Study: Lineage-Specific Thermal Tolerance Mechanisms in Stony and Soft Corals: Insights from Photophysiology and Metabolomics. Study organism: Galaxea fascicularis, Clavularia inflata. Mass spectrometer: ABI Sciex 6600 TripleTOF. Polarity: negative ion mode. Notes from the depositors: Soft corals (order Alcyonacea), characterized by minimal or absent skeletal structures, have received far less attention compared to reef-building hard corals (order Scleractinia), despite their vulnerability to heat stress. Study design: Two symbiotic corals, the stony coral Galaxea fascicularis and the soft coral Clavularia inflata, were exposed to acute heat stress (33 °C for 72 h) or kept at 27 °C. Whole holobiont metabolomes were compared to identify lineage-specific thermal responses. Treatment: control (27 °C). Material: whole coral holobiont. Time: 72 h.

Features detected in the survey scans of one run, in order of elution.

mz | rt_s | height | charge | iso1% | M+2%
306.120 | 210 | 8.9e6 | 1 | 13 | -
231.088 | 210 | 1.4e6 | - | - | -
259.013 | 210 | 1.0e6 | - | - | -
117.021 | 210 | 2.1e6 | - | - | -
190.036 | 210 | 1.8e6 | - | - | -
196.029 | 210 | 7.4e5 | - | - | -
912.606 | 211 | 8.6e5 | 1 | 52 | -
653.376 | 212 | 1.6e6 | 1 | 36 | -
236.991 | 212 | 2.3e6 | 1 | 17 | 12
245.078 | 213 | 2.1e6 | - | - | -
397.136 | 213 | 1.9e6 | - | - | -
671.329 | 213 | 1.8e6 | 1 | 40 | -
99.020 | 214 | 1.1e7 | - | - | -
673.345 | 214 | 6.2e6 | 1 | 37 | 18
94.981 | 214 | 2.9e6 | - | - | -
415.146 | 214 | 1.8e6 | - | - | -
699.361 | 214 | 1.2e6 | - | - | -
733.366 | 214 | 1.0e6 | - | - | -
78.035 | 214 | 8.0e5 | - | - | -
709.322 | 214 | 7.9e5 | - | - | -
79.957 | 214 | 7.9e5 | - | - | -
486.250 | 214 | 6.1e6 | - | - | -
303.233 | 214 | 3.7e6 | - | - | -
212.057 | 214 | 3.6e6 | - | - | -
166.015 | 214 | 2.1e6 | - | - | -
120.009 | 214 | 1.8e6 | - | - | -
284.078 | 214 | 1.6e6 | - | - | -
238.036 | 214 | 1.3e6 | - | - | -
280.014 | 214 | 9.3e5 | - | - | -
275.202 | 214 | 8.0e5 | - | - | -
264.036 | 214 | 8.0e5 | - | - | -
92.028 | 214 | 6.9e5 | - | - | -
82.030 | 216 | 3.8e6 | - | - | -
469.402 | 216 | 1.6e6 | - | - | -
155.911 | 216 | 1.6e6 | - | - | -
130.889 | 216 | 1.3e6 | - | - | -
157.908 | 216 | 1.2e6 | - | - | -
128.892 | 216 | 1.0e6 | - | - | -
79.030 | 217 | 9.0e6 | - | - | -
182.930 | 217 | 1.5e6 | - | - | -
209.949 | 217 | 1.2e6 | - | - | -
184.927 | 217 | 7.4e5 | - | - | -
91.030 | 218 | 1.4e7 | - | - | -
99.020 | 218 | 1.1e7 | - | - | -
325.108 | 218 | 6.3e6 | 1 | 10 | -
455.386 | 218 | 5.7e6 | 1 | 31 | -
112.015 | 218 | 3.9e6 | - | - | -
151.026 | 218 | 9.5e5 | - | - | -
564.368 | 218 | 1.2e7 | 1 | 32 | 7
93.009 | 218 | 7.8e6 | - | - | -
449.304 | 218 | 2.7e6 | - | - | -
333.073 | 218 | 2.7e6 | 1 | 16 | -
465.370 | 218 | 1.3e6 | - | - | -
423.289 | 218 | 1.1e6 | - | - | -
490.331 | 218 | 7.3e5 | - | - | -
87.009 | 219 | 4.3e6 | - | - | -
241.120 | 219 | 4.0e6 | - | - | -
260.078 | 219 | 9.9e5 | - | - | -
599.360 | 219 | 9.4e5 | - | - | -
255.084 | 219 | 7.1e5 | - | - | -
82.041 | 220 | 5.0e6 | - | - | -
550.352 | 220 | 3.2e6 | 1 | 29 | -
439.354 | 220 | 2.7e6 | 1 | 33 | -
106.041 | 220 | 1.1e7 | - | - | -
536.336 | 222 | 1.7e6 | - | - | -
191.056 | 222 | 1.5e6 | - | - | -
82.030 | 223 | 3.6e6 | - | - | -
250.120 | 223 | 1.5e6 | - | - | -
240.136 | 223 | 1.4e6 | - | - | -
571.328 | 223 | 7.7e5 | - | - | -
82.041 | 223 | 5.2e6 | - | - | -
399.323 | 225 | 1.0e7 | 1 | 22 | -
196.029 | 225 | 1.1e6 | - | - | -
267.074 | 225 | 4.5e6 | 1 | 12 | -
195.811 | 226 | 1.3e7 | - | - | -
126.971 | 226 | 8.1e6 | - | - | -
199.805 | 226 | 7.6e6 | - | - | -
405.278 | 226 | 6.6e6 | - | - | -
226.030 | 226 | 6.3e6 | - | - | -
112.040 | 226 | 6.2e6 | - | - | -
212.057 | 226 | 6.0e6 | - | - | -
303.233 | 226 | 5.4e6 | - | - | -
166.015 | 226 | 4.4e6 | - | - | -
209.057 | 226 | 3.4e6 | - | - | -
235.073 | 226 | 3.3e6 | - | - | -
120.009 | 226 | 3.0e6 | - | - | -
167.036 | 226 | 2.9e6 | - | - | -
238.036 | 226 | 2.8e6 | - | - | -
284.078 | 226 | 2.7e6 | - | - | -
308.089 | 226 | 2.6e6 | - | - | -
160.842 | 226 | 2.5e6 | - | - | -
162.839 | 226 | 2.4e6 | - | - | -
223.036 | 226 | 2.1e6 | - | - | -
224.057 | 226 | 2.0e6 | - | - | -
128.892 | 226 | 1.9e6 | - | - | -
155.911 | 226 | 1.9e6 | - | - | -
240.088 | 226 | 1.9e6 | - | - | -
130.889 | 226 | 1.8e6 | - | - | -
166.051 | 226 | 1.8e6 | - | - | -
165.067 | 226 | 1.7e6 | - | - | -
191.046 | 226 | 1.6e6 | - | - | -
151.999 | 226 | 1.6e6 | - | - | -
242.067 | 226 | 1.5e6 | - | - | -
290.115 | 226 | 1.4e6 | - | - | -
237.089 | 226 | 1.4e6 | - | - | -
201.802 | 226 | 1.4e6 | - | - | -
225.036 | 226 | 1.4e6 | - | - | -
238.073 | 226 | 1.3e6 | - | - | -
213.077 | 226 | 1.3e6 | - | - | -
177.067 | 226 | 1.2e6 | - | - | -
92.928 | 226 | 1.2e6 | - | - | -
198.041 | 226 | 1.1e6 | - | - | -
177.031 | 226 | 1.1e6 | - | - | -
223.073 | 226 | 1.1e6 | - | - | -
80.917 | 226 | 9.6e5 | - | - | -
193.816 | 226 | 9.0e5 | - | - | -
212.002 | 226 | 8.6e5 | - | - | -
394.126 | 226 | 8.5e5 | - | - | -
255.822 | 226 | 8.4e5 | - | - | -
292.104 | 226 | 7.7e5 | - | - | -
108.009 | 226 | 7.6e5 | - | - | -
224.094 | 226 | 7.4e5 | - | - | -
230.094 | 226 | 6.9e5 | - | - | -
82.030 | 227 | 3.6e6 | - | - | -
114.056 | 227 | 1.0e6 | - | - | -
106.041 | 227 | 1.1e7 | - | - | -
439.304 | 227 | 7.8e5 | - | - | -
158.036 | 228 | 6.7e5 | - | - | -
85.007 | 229 | 1.4e6 | - | - | -
344.999 | 229 | 7.2e5 | - | - | -
187.010 | 229 | 2.7e6 | 1 | 18 | -
202.988 | 230 | 2.4e6 | - | - | -
481.294 | 230 | 7.4e5 | - | - | -
99.020 | 231 | 1.0e7 | - | - | -
150.998 | 231 | 9.4e5 | - | - | -
472.235 | 233 | 8.6e5 | - | - | -
119.062 | 233 | 8.4e5 | - | - | -
82.041 | 233 | 5.8e6 | - | - | -
87.020 | 233 | 5.8e6 | - | - | -
152.039 | 233 | 3.2e6 | - | - | -
96.045 | 233 | 9.6e5 | - | - | -
181.062 | 234 | 1.3e6 | - | - | -
137.072 | 234 | 7.0e5 | - | - | -
201.021 | 235 | 7.6e5 | - | - | -
106.041 | 237 | 1.0e7 | - | - | -
510.321 | 237 | 4.7e6 | 1 | 29 | 7
116.929 | 237 | 2.9e6 | - | - | -
423.288 | 237 | 1.9e6 | 1 | 22 | -
194.906 | 237 | 9.2e5 | - | - | -
599.321 | 238 | 1.0e6 | - | - | -
82.041 | 239 | 5.5e6 | - | - | -
231.062 | 239 | 1.2e6 | - | - | -
160.041 | 239 | 8.8e5 | - | - | -
152.039 | 239 | 2.7e6 | - | - | -
421.015 | 239 | 7.2e5 | - | - | -
256.086 | 240 | 1.4e7 | 1 | 9 | 4
136.991 | 240 | 7.6e6 | 1 | 6 | -
239.071 | 240 | 3.4e6 | - | - | -
80.965 | 240 | 3.1e6 | - | - | -
279.003 | 240 | 2.6e6 | 1 | 20 | 17
294.981 | 240 | 2.2e6 | - | - | -
232.042 | 240 | 1.9e6 | - | - | -
197.013 | 240 | 1.6e6 | - | - | -
259.061 | 240 | 1.4e6 | - | - | -
356.981 | 240 | 1.1e6 | - | - | -
191.020 | 240 | 1.1e6 | - | - | -
436.993 | 240 | 1.1e6 | 1 | 24 | -
353.139 | 241 | 1.1e6 | - | - | -
372.958 | 241 | 7.2e5 | - | - | -
156.067 | 242 | 1.9e6 | - | - | -
181.034 | 243 | 2.6e6 | - | - | -
151.051 | 244 | 1.4e6 | - | - | -
169.062 | 244 | 1.3e6 | - | - | -
228.147 | 244 | 8.0e5 | - | - | -
124.040 | 245 | 1.6e6 | - | - | -
337.104 | 245 | 7.5e5 | - | - | -
82.041 | 245 | 5.3e6 | - | - | -
386.086 | 245 | 9.9e5 | - | - | -
413.105 | 245 | 8.8e5 | - | - | -
236.068 | 246 | 3.0e6 | - | - | -
87.020 | 248 | 5.5e6 | - | - | -
85.008 | 248 | 6.5e5 | - | - | -
99.020 | 249 | 1.1e7 | - | - | -
183.016 | 249 | 1.3e6 | - | - | -
85.006 | 249 | 1.5e6 | - | - | -
116.929 | 251 | 3.5e6 | - | - | -
128.892 | 251 | 8.6e5 | - | - | -
130.889 | 251 | 1.0e6 | - | - | -
301.027 | 251 | 9.5e5 | - | - | -
82.041 | 252 | 5.4e6 | - | - | -
99.020 | 253 | 1.0e7 | - | - | -
87.020 | 253 | 4.9e6 | - | - | -
166.995 | 253 | 1.3e6 | - | - | -
134.895 | 256 | 3.6e6 | - | - | -
162.839 | 256 | 3.6e6 | - | - | -
160.842 | 256 | 3.5e6 | - | - | -
176.981 | 256 | 2.6e6 | - | - | -
240.028 | 256 | 2.4e6 | - | - | -
192.959 | 256 | 2.1e6 | - | - | -
80.917 | 256 | 2.1e6 | - | - | -
78.919 | 256 | 2.0e6 | - | - | -
164.836 | 256 | 1.3e6 | - | - | -
255.822 | 256 | 1.3e6 | - | - | -
136.892 | 256 | 1.1e6 | - | - | -
257.819 | 256 | 1.1e6 | - | - | -
178.978 | 256 | 1.1e6 | - | - | -
334.971 | 256 | 9.1e5 | - | - | -
93.009 | 257 | 6.3e6 | - | - | -
90.010 | 257 | 3.6e6 | - | - | -
124.004 | 257 | 7.5e5 | - | - | -
98.025 | 257 | 8.1e6 | 1 | 6 | -
167.013 | 257 | 2.0e6 | - | - | -
227.006 | 258 | 3.2e6 | - | - | -
256.059 | 258 | 2.0e6 | - | - | -
140.010 | 258 | 1.0e6 | - | - | -
259.013 | 258 | 8.9e5 | - | - | -
79.030 | 259 | 7.2e6 | - | - | -
82.030 | 259 | 3.3e6 | - | - | -
122.976 | 259 | 1.1e6 | - | - | -
243.992 | 259 | 7.7e5 | - | - | -
87.020 | 259 | 5.4e6 | - | - | -
194.906 | 259 | 2.3e6 | - | - | -
486.250 | 260 | 4.5e6 | 1 | 31 | -
303.233 | 260 | 2.0e6 | - | - | -
528.261 | 260 | 1.2e6 | - | - | -
226.030 | 260 | 1.0e6 | - | - | -
238.036 | 260 | 9.2e5 | - | - | -
328.045 | 260 | 7.0e5 | - | - | -
168.015 | 260 | 9.7e5 | - | - | -
99.020 | 261 | 9.8e6 | - | - | -
151.015 | 261 | 1.8e6 | - | - | -
94.030 | 261 | 1.4e6 | - | - | -
124.004 | 262 | 9.8e5 | - | - | -
166.037 | 263 | 8.3e5 | - | - | -
333.050 | 265 | 1.4e7 | 1 | 11 | 5
106.041 | 265 | 9.1e6 | - | - | -
168.034 | 265 | 3.8e6 | - | - | -
164.072 | 265 | 1.1e6 | - | - | -
152.996 | 265 | 2.4e6 | - | - | -
91.030 | 266 | 1.1e7 | - | - | -
93.009 | 266 | 6.5e6 | - | - | -
116.929 | 266 | 5.6e6 | - | - | -
82.041 | 266 | 5.3e6 | - | - | -
89.024 | 266 | 1.1e6 | - | - | -
87.020 | 268 | 4.7e6 | - | - | -
218.104 | 270 | 1.1e6 | - | - | -
106.041 | 270 | 9.3e6 | - | - | -
130.087 | 270 | 1.8e6 | - | - | -
85.006 | 270 | 1.7e6 | - | - | -
82.041 | 271 | 5.5e6 | - | - | -
98.025 | 271 | 5.2e6 | - | - | -
175.025 | 271 | 3.0e6 | - | - | -
169.062 | 271 | 2.1e6 | - | - | -
223.028 | 271 | 1.9e6 | - | - | -
142.051 | 271 | 1.6e6 | - | - | -
184.073 | 271 | 1.1e6 | - | - | -
157.062 | 271 | 1.1e6 | - | - | -
98.036 | 271 | 8.9e5 | - | - | -
202.109 | 271 | 7.9e5 | - | - | -
221.033 | 271 | 7.3e5 | - | - | -
682.977 | 271 | 6.7e5 | 1 | 54 | 43
195.811 | 272 | 1.3e7 | 1 | 3 | -
99.020 | 272 | 1.1e7 | - | - | -
199.805 | 272 | 7.4e6 | - | - | -
224.033 | 272 | 5.9e6 | - | - | -
162.839 | 272 | 3.0e6 | - | - | -
160.842 | 272 | 2.8e6 | - | - | -
192.959 | 272 | 1.9e6 | - | - | -
226.030 | 272 | 1.9e6 | - | - | -
201.802 | 272 | 1.7e6 | - | - | -
176.981 | 272 | 1.7e6 | - | - | -
334.971 | 272 | 1.1e6 | - | - | -
164.836 | 272 | 1.0e6 | - | - | -
178.978 | 272 | 8.0e5 | - | - | -
344.039 | 273 | 2.7e6 | - | - | -
345.034 | 273 | 2.0e6 | 1 | 22 | -
361.011 | 273 | 1.8e6 | - | - | -
441.018 | 273 | 1.1e6 | - | - | -
181.048 | 274 | 3.5e6 | - | - | -
260.024 | 274 | 3.5e6 | 1 | 13 | -
501.027 | 274 | 1.9e6 | 1 | 43 | 38
138.042 | 274 | 1.9e6 | - | - | -
517.004 | 274 | 1.8e6 | 1 | 28 | 15
96.020 | 274 | 1.3e6 | - | - | -
194.906 | 274 | 7.6e5 | - | - | -
144.067 | 274 | 7.1e5 | - | - | -
99.020 | 274 | 1.0e7 | - | - | -
139.026 | 274 | 5.3e6 | - | - | -
290.034 | 274 | 1.7e6 | - | - | -
282.006 | 274 | 1.4e6 | - | - | -
485.049 | 274 | 8.5e5 | - | - | -
686.959 | 274 | 6.9e5 | 2 | 71 | -
359.015 | 275 | 1.2e7 | 1 | 24 | -
220.996 | 275 | 2.0e6 | - | - | -
326.022 | 275 | 1.3e6 | - | - | -
188.005 | 275 | 9.8e5 | - | - | -
312.016 | 275 | 7.2e5 | - | - | -
106.041 | 276 | 9.4e6 | - | - | -
343.037 | 276 | 7.6e6 | - | - | -
141.017 | 276 | 6.3e6 | 1 | 4 | -
112.015 | 276 | 3.8e6 | - | - | -
186.008 | 276 | 3.1e6 | - | - | -
185.010 | 276 | 2.7e6 | 1 | 16 | -
124.052 | 276 | 2.3e6 | - | - | -
299.006 | 276 | 1.2e6 | - | - | -
528.261 | 276 | 7.4e5 | - | - | -
379.004 | 276 | 7.2e5 | 1 | 38 | -
374.992 | 276 | 6.3e6 | 1 | 11 | -
253.060 | 276 | 5.1e6 | - | - | -
226.049 | 276 | 3.8e6 | - | - | -
82.030 | 276 | 3.3e6 | - | - | -
103.015 | 276 | 2.5e6 | - | - | -
199.988 | 276 | 1.4e6 | - | - | -
222.135 | 276 | 1.2e6 | - | - | -
157.036 | 276 | 1.0e6 | - | - | -
175.062 | 277 | 9.2e5 | - | - | -
203.983 | 277 | 8.5e5 | - | - | -
218.006 | 278 | 5.8e6 | 1 | 18 | -
174.993 | 278 | 3.1e6 | - | - | -
256.059 | 278 | 2.9e6 | - | - | -
341.999 | 278 | 1.5e6 | 1 | 24 | 16
258.057 | 278 | 1.0e6 | - | - | -
201.038 | 278 | 6.9e5 | - | - | -
159.015 | 278 | 6.8e5 | - | - | -
217.017 | 278 | 6.7e5 | - | - | -
283.029 | 278 | 1.4e6 | - | - | -
283.130 | 278 | 1.1e6 | - | - | -
86.001 | 279 | 8.1e5 | - | - | -
218.103 | 280 | 1.4e6 | - | - | -
99.020 | 280 | 1.1e7 | - | - | -
116.929 | 280 | 3.0e6 | - | - | -
225.089 | 281 | 8.7e5 | - | - | -
82.041 | 282 | 5.5e6 | - | - | -
93.009 | 282 | 6.1e6 | - | - | -
315.039 | 283 | 1.1e6 | - | - | -
134.895 | 283 | 6.7e5 | - | - | -
162.839 | 284 | 1.2e7 | - | - | -
160.842 | 284 | 1.2e7 | - | - | -
528.261 | 284 | 1.2e7 | - | - | -
91.030 | 284 | 1.1e7 | - | - | -
235.073 | 284 | 1.1e7 | - | - | -
212.057 | 284 | 1.0e7 | - | - | -
166.015 | 284 | 1.0e7 | - | - | -
238.036 | 284 | 8.1e6 | - | - | -
167.035 | 284 | 6.8e6 | - | - | -
201.802 | 284 | 6.8e6 | - | - | -
284.078 | 284 | 6.1e6 | - | - | -
191.046 | 284 | 5.3e6 | - | - | -
224.057 | 284 | 4.7e6 | - | - | -
209.057 | 284 | 4.6e6 | - | - | -
192.030 | 284 | 4.3e6 | - | - | -
151.999 | 284 | 4.2e6 | - | - | -
192.959 | 284 | 3.8e6 | - | - | -
176.981 | 284 | 3.6e6 | - | - | -
240.088 | 284 | 3.3e6 | - | - | -
237.088 | 284 | 3.0e6 | - | - | -
120.009 | 284 | 2.9e6 | - | - | -
242.067 | 284 | 2.8e6 | - | - | -
205.000 | 284 | 2.8e6 | - | - | -
177.067 | 284 | 2.8e6 | - | - | -
238.072 | 284 | 2.7e6 | - | - | -
177.031 | 284 | 2.6e6 | - | - | -
156.067 | 284 | 2.5e6 | - | - | -
166.051 | 284 | 2.4e6 | - | - | -
183.031 | 284 | 2.3e6 | - | - | -
223.073 | 284 | 2.1e6 | - | - | -
165.067 | 284 | 2.1e6 | - | - | -
213.077 | 284 | 2.1e6 | - | - | -
265.148 | 284 | 1.9e6 | - | - | -
194.046 | 284 | 1.8e6 | - | - | -
178.978 | 284 | 1.6e6 | - | - | -
163.051 | 284 | 1.4e6 | - | - | -
210.078 | 284 | 1.4e6 | - | - | -
198.041 | 284 | 1.4e6 | - | - | -
234.078 | 284 | 1.2e6 | - | - | -
170.011 | 284 | 1.1e6 | - | - | -
334.970 | 284 | 1.0e6 | - | - | -
205.026 | 284 | 1.0e6 | - | - | -
108.009 | 284 | 1.0e6 | - | - | -
221.057 | 284 | 1.0e6 | - | - | -
233.057 | 284 | 9.8e5 | - | - | -
385.125 | 284 | 8.9e5 | - | - | -
210.041 | 284 | 8.9e5 | - | - | -
222.078 | 284 | 8.9e5 | - | - | -
165.031 | 284 | 8.8e5 | - | - | -
154.051 | 284 | 8.2e5 | - | - | -
161.995 | 284 | 8.2e5 | - | - | -
255.062 | 284 | 8.0e5 | - | - | -
188.021 | 284 | 7.7e5 | - | - | -
199.062 | 284 | 7.5e5 | - | - | -
169.016 | 284 | 6.8e5 | - | - | -
228.052 | 284 | 6.7e5 | - | - | -
220.062 | 284 | 6.7e5 | - | - | -
227.006 | 285 | 1.6e6 | - | - | -
93.046 | 286 | 8.4e5 | - | - | -
116.929 | 287 | 3.9e6 | - | - | -
194.906 | 287 | 2.1e6 | - | - | -
82.041 | 288 | 5.3e6 | - | - | -
162.839 | 288 | 1.6e6 | - | - | -
197.808 | 289 | 1.0e7 | - | - | -
